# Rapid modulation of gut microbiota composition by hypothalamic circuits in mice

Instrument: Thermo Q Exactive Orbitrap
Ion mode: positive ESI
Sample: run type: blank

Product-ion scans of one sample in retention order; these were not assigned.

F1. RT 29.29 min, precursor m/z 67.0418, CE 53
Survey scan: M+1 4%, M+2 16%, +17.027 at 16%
strong (>30%): 50.2536 52.6216 55.6378 62.8525 63.1257 67.0417

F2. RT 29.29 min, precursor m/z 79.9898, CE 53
strong (>30%): 52.6498 56.0892 57.3221 61.1315 68.1916 71.8015

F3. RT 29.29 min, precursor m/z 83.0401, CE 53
strong (>30%): 59.6221 70.6108 74.0964 78.4026

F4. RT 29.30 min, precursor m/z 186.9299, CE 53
strong (>30%): 51.5746 54.5761 57.3288 62.9295 68.1344 77.3175 90.6129 116.2281 144.9833

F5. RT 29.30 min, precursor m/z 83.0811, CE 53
strong (>30%): 53.9752 56.0497 74.0964

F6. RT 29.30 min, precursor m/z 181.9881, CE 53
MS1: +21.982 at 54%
strong (>30%): 66.0299 85.0765 92.0039 112.0867 141.1138 158.9357

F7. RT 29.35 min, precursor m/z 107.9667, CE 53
strong (>30%): 69.9463 92.0023 101.0430

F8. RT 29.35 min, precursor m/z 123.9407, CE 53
strong (>30%): 64.0744 122.0890

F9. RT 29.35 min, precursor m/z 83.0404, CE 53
strong (>30%): 52.8581 66.5236

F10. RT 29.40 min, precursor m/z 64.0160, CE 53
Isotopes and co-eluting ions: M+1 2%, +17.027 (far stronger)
strong (>30%): 64.0184
medium (5-30%): 57.1858

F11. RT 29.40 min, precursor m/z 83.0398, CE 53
strong (>30%): 74.0964
medium (5-30%): 64.9064 69.0238

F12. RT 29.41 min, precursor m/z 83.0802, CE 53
strong (>30%): 70.0856 74.0962

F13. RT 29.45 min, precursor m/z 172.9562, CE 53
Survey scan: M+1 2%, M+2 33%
strong (>30%): 90.9032 118.9046 145.9253

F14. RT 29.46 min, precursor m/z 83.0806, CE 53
strong (>30%): 51.4971 51.8050 57.7411 65.6690

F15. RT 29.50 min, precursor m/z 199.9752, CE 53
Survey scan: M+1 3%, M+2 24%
strong (>30%): 51.3963 63.0978 81.7292 92.0004 92.0052 105.7047 170.8090 176.5950

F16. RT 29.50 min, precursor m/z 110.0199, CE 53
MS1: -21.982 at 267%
strong (>30%): 60.0017 69.0449 92.0054

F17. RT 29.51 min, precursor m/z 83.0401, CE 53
strong (>30%): 50.2014 54.3697 71.7853 74.0966

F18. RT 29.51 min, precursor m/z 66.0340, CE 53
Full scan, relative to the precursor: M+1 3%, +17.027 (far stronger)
strong (>30%): 66.0341
weak (<5%): 54.7149 55.0054

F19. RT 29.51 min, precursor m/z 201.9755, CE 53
strong (>30%): 50.9077 54.9101 71.0053 84.0706 92.0023 118.8473

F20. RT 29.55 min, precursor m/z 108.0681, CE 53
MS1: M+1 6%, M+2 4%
strong (>30%): 51.7631 64.7864 70.6563 92.0019 97.0282

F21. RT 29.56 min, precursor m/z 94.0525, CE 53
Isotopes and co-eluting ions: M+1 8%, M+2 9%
strong (>30%): 52.0185 52.7030 61.3482 61.9108 71.3248 79.4103 81.6575 88.4044 94.0530

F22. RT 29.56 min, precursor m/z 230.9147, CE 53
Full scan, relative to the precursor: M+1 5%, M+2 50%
strong (>30%): 79.5832 85.8813 93.4333 114.5105 136.3119 173.4734

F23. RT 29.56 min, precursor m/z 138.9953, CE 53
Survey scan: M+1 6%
strong (>30%): 51.9485 92.0039 93.0445 98.0604 109.0950 121.0399

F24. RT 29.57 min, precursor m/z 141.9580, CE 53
strong (>30%): 79.8938 90.9069 100.0756 101.0790
medium (5-30%): 57.9990 63.9846 65.9617

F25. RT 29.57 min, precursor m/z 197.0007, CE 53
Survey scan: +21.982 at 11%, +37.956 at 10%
strong (>30%): 69.7977 86.1807 89.2127 92.0017 137.9076 192.1382

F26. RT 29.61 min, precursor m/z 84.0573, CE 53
strong (>30%): 53.9028 84.0560

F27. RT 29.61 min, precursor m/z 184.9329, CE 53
strong (>30%): 63.9652 78.8977 130.9603 147.0018 154.1495 175.0094

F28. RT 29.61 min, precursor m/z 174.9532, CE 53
strong (>30%): 60.8910 73.7436 78.8355 92.0024 102.7589 106.5786 113.6926

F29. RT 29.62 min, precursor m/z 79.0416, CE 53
strong (>30%): 52.0186
medium (5-30%): 52.5533 53.0024 59.6112 66.7849 67.4104 71.5539 75.4730 79.0419

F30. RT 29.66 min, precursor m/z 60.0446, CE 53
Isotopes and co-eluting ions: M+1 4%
strong (>30%): 60.0447
weak (<5%): 51.1230

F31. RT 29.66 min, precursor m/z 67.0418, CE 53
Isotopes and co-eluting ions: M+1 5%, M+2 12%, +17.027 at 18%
strong (>30%): 62.0406

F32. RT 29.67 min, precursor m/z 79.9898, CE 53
strong (>30%): 51.1942 52.7861 53.6082 59.8801 61.6133

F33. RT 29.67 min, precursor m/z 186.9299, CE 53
strong (>30%): 62.9292 66.0527 84.9293 92.0021 116.9024 122.9910 123.1491

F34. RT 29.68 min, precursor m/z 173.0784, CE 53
strong (>30%): 63.0785 90.9035 92.0006 92.0056 173.0789

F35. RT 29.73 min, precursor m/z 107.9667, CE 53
strong (>30%): 54.9895 67.0293 73.0787 91.0502 92.0034

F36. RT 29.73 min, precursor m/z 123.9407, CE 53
strong (>30%): 52.8981 58.0594

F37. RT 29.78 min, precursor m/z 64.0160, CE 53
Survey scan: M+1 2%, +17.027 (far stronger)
strong (>30%): 57.0652 57.3240 64.0184

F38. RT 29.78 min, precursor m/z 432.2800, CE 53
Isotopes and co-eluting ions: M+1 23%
strong (>30%): 89.0597 274.9668 415.2543 432.2799

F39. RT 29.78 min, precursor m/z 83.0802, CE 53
strong (>30%): 50.0793 53.3608 56.8801 60.6949 70.1868 74.0966

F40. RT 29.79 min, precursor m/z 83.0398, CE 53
strong (>30%): 74.0965

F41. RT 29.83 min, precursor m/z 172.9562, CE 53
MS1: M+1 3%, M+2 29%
strong (>30%): 53.0557 53.0796 53.5930 56.6285 58.0272 76.3359 125.3415 127.2945

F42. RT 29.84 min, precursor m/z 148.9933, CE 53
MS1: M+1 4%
strong (>30%): 54.6227 75.8956 86.7080 96.9767

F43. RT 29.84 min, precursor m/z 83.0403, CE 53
strong (>30%): 56.5724 70.2519

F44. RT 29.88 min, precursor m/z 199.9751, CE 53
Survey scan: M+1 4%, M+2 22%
strong (>30%): 76.7428 88.6265 117.7244 142.7853 180.1445

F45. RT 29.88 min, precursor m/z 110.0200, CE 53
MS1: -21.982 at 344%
strong (>30%): 53.2359 56.1596 62.6056 68.5460 69.0448 78.3564 78.6826 92.0018

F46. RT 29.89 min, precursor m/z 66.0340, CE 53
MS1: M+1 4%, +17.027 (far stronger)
strong (>30%): 66.0340
weak (<5%): 52.8609 56.8779 62.1269 63.0117

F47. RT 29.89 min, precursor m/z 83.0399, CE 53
strong (>30%): 57.0050 66.0332 80.7185

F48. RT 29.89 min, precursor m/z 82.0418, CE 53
strong (>30%): 54.0342 55.0374 57.8172 58.2387 80.4587

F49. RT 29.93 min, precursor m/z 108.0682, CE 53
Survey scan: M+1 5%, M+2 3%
strong (>30%): 61.7121 63.5628 85.5186 86.7073

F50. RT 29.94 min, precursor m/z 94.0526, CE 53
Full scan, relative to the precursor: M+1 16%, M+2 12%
strong (>30%): 52.0186 53.0263 94.0528

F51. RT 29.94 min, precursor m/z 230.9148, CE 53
strong (>30%): 59.2851 65.5569 66.7817 67.5748 70.2432 81.2934 95.1926 127.9507 165.8263

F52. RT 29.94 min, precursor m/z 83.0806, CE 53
strong (>30%): 79.6743

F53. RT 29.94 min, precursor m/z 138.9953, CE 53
strong (>30%): 77.9339 88.9962 92.0037 93.0447 98.0602 106.9743 121.0401

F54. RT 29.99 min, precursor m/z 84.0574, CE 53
strong (>30%): 59.0652 67.9818 84.0556

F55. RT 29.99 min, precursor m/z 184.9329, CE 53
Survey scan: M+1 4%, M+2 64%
strong (>30%): 71.7491 77.8281 81.9805 92.0011 94.5701 100.2211 146.7682 179.3313

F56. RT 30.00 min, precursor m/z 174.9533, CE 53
strong (>30%): 67.9203 74.5178 89.3564 109.4230 115.4979

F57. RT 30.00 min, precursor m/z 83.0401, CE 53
strong (>30%): 55.3996 57.9204 65.8605

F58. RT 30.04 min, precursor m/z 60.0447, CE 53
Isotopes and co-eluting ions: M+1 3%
strong (>30%): 60.0448
medium (5-30%): 53.3740

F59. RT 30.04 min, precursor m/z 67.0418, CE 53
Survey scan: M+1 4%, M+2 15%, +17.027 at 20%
strong (>30%): 57.7054 63.9638

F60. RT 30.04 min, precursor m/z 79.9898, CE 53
strong (>30%): 79.2029 80.0369 80.0495

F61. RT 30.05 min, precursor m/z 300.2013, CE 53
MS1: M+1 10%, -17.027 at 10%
strong (>30%): 55.9349 56.0674 89.0596 92.0026 114.9370 232.7956 283.1754

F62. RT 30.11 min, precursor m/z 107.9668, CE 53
strong (>30%): 59.1331 60.4971 79.2499

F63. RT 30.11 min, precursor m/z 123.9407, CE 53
strong (>30%): 50.2680 61.7472 66.1490 71.4976 73.0589 83.5944 86.7071 101.1818

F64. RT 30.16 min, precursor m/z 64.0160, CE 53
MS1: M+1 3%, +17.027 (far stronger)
strong (>30%): 53.4588 64.0185

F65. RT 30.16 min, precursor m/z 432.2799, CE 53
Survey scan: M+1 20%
strong (>30%): 89.0597 107.1056 126.8573 128.0878 133.9647 226.1346 236.1113 298.7008 380.8418 415.2526 432.2808

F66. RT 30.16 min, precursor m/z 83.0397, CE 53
strong (>30%): 54.9375 55.9690 61.0289 74.0965

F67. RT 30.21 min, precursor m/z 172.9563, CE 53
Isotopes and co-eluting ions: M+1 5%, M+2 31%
strong (>30%): 58.9194 71.9684 98.1221 115.0083 122.1008

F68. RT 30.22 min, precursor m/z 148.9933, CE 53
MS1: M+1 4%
strong (>30%): 52.9026 54.3329 87.1509 92.9341 104.2386 111.8039 120.1243 136.7600

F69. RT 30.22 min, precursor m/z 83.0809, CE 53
strong (>30%): 57.6582 61.3429 68.0685

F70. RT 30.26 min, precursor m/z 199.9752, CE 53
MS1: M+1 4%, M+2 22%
strong (>30%): 51.1821 77.0571

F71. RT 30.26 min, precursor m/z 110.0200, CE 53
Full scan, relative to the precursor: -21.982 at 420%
strong (>30%): 61.3368 62.1369 88.5377 92.0025

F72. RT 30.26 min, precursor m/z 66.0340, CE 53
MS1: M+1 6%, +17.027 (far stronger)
strong (>30%): 66.0341
weak (<5%): 59.7111

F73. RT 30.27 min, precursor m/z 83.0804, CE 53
strong (>30%): 52.8876

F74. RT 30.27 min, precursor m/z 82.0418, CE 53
strong (>30%): 61.1233 68.5789
